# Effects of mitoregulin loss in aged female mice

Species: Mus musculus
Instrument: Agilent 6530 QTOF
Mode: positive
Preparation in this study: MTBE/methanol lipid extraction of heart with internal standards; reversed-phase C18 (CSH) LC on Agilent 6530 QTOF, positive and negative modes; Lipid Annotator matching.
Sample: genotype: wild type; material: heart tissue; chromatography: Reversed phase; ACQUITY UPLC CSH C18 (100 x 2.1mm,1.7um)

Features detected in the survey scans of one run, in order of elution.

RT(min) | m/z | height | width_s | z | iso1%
15.11 | 993.916 | 2.3e3 | 4 | - | -
15.11 | 1072.011 | 2.0e3 | 4 | - | -
15.11 | 958.889 | 2.0e3 | 16 | 1 | 78
15.11 | 1071.026 | 2.0e3 | 7 | - | -
15.11 | 960.905 | 1.9e3 | 15 | - | -
15.12 | 1123.045 | 3.5e3 | 4 | 1 | 93
15.12 | 252.228 | 2.7e3 | 154 | - | -
15.12 | 240.153 | 2.5e3 | 88 | - | -
15.12 | 1097.042 | 2.4e3 | 6 | 1 | 86
15.12 | 995.918 | 2.3e3 | 6 | 1 | 77
15.12 | 983.902 | 2.2e3 | 14 | - | -
15.12 | 1193.116 | 1.9e3 | 8 | 1 | 85
15.13 | 764.575 | 8.5e3 | 155 | - | -
15.13 | 1007.914 | 2.1e3 | 11 | 1 | 80
15.14 | 1223.128 | 3.0e3 | 5 | 1 | 99
15.14 | 226.212 | 2.1e3 | 154 | - | -
15.14 | 995.906 | 1.9e3 | 12 | - | -
15.14 | 945.890 | 1.9e3 | 7 | - | -
15.16 | 1345.233 | 8.0e3 | 4 | 1 | 107
15.16 | 1329.237 | 2.2e3 | 4 | 1 | 100
15.17 | 1009.926 | 1.9e3 | 14 | 1 | 74
15.18 | 1125.054 | 5.7e3 | 5 | 1 | 75
15.18 | 213.190 | 2.6e3 | 95 | - | -
15.18 | 1021.932 | 2.0e3 | 13 | 1 | 65
15.19 | 1151.069 | 3.5e3 | 4 | 1 | 77
15.19 | 1099.046 | 3.0e3 | 6 | 1 | 73
15.19 | 284.178 | 2.3e3 | 65 | - | -
15.19 | 1209.145 | 2.2e3 | 6 | 1 | 82
15.20 | 326.254 | 2.1e3 | 153 | - | -
15.22 | 751.563 | 2.9e3 | 153 | - | -
15.23 | 765.578 | 4.7e3 | 152 | - | -
15.23 | 1023.941 | 1.8e3 | 16 | 1 | 68
15.24 | 288.290 | 2.2e4 | 155 | - | -
15.24 | 1291.184 | 8.6e3 | 4 | 1 | 108
15.24 | 834.601 | 2.7e3 | 87 | - | -
15.26 | 1399.313 | 8.4e3 | 4 | 1 | 109
15.26 | 1153.085 | 4.3e3 | 5 | 1 | 87
15.26 | 1127.068 | 4.1e3 | 9 | 1 | 73
15.27 | 266.243 | 1.9e3 | 54 | - | -
15.29 | 806.571 | 2.6e3 | 80 | - | -
15.30 | 778.592 | 1.8e3 | 96 | - | -
15.31 | 316.321 | 9.8e3 | 154 | - | -
15.33 | 750.559 | 5.4e3 | 156 | - | -
15.33 | 1359.244 | 3.0e3 | 4 | 1 | 110
15.33 | 1155.099 | 3.0e3 | 6 | 1 | 77
15.33 | 1181.118 | 2.1e3 | 6 | 1 | 87
15.39 | 172.883 | 2.8e3 | 150 | - | -
15.50 | 388.255 | 2.7e3 | 157 | - | -
15.51 | 1505.351 | 2.5e3 | 5 | 1 | 110
15.61 | 1573.414 | 4.6e3 | 5 | 1 | 119
15.69 | 107.967 | 3.2e3 | 149 | - | -
15.70 | 228.105 | 3.5e3 | 161 | - | -
15.83 | 492.405 | 3.4e3 | 153 | - | -
16.04 | 216.923 | 2.1e3 | 55 | - | -
16.23 | 289.293 | 4.6e3 | 155 | - | -
16.47 | 680.482 | 2.6e3 | 156 | - | -
16.60 | 240.151 | 2.0e3 | 15 | - | -
16.65 | 358.368 | 2.6e3 | 154 | - | -
16.68 | 213.191 | 1.9e3 | 13 | - | -
16.78 | 226.213 | 1.8e3 | 13 | - | -
16.83 | 663.455 | 2.0e3 | 156 | - | -
16.89 | 104.134 | 7.5e3 | 196 | - | -
17.09 | 549.507 | 3.6e3 | 154 | - | -
17.09 | 240.152 | 2.0e3 | 68 | - | -
17.13 | 548.504 | 9.0e3 | 154 | - | -
17.22 | 501.409 | 3.5e3 | 154 | - | -
17.23 | 356.352 | 2.5e3 | 155 | - | -
17.26 | 487.393 | 2.0e3 | 155 | - | -
17.30 | 289.116 | 2.0e3 | 105 | - | -
17.32 | 330.335 | 2.8e3 | 156 | - | -
17.34 | 132.139 | 2.5e3 | 195 | - | -
17.37 | 216.923 | 2.2e3 | 77 | - | -
17.41 | 515.424 | 3.6e3 | 153 | 1 | 43
17.41 | 241.222 | 3.5e3 | 159 | - | -
17.43 | 289.116 | 1.8e3 | 14 | - | -
17.44 | 391.285 | 4.4e3 | 155 | - | -
17.44 | 529.441 | 2.6e3 | 154 | - | -
17.49 | 331.161 | 2.0e4 | 155 | 1 | 15
17.53 | 266.243 | 2.1e3 | 100 | 1 | 20
17.57 | 239.224 | 9.8e3 | 155 | - | -
17.58 | 227.206 | 4.5e3 | 154 | - | -
17.58 | 213.190 | 2.3e3 | 58 | - | -
17.60 | 225.209 | 1.2e4 | 155 | - | -
17.60 | 242.284 | 4.9e3 | 157 | 1 | 18
17.61 | 113.107 | 2.7e3 | 56 | - | -
17.63 | 261.131 | 1.6e4 | 91 | - | -
17.63 | 305.157 | 5.0e3 | 55 | 1 | 14
17.64 | 217.104 | 2.1e4 | 36 | 1 | 11
17.64 | 226.950 | 7.8e3 | 7 | - | -
17.64 | 233.079 | 3.1e3 | 7 | - | -
17.64 | 277.105 | 2.6e3 | 8 | 1 | 16
17.64 | 158.964 | 2.2e3 | 6 | - | -
17.66 | 365.106 | 5.3e3 | 5 | - | -
17.66 | 146.165 | 5.0e3 | 5 | - | -
17.66 | 430.915 | 2.3e3 | 6 | - | -
17.66 | 527.158 | 2.0e3 | 4 | - | -
17.66 | 498.901 | 2.0e3 | 5 | - | -
17.66 | 362.926 | 2.0e3 | 6 | - | -
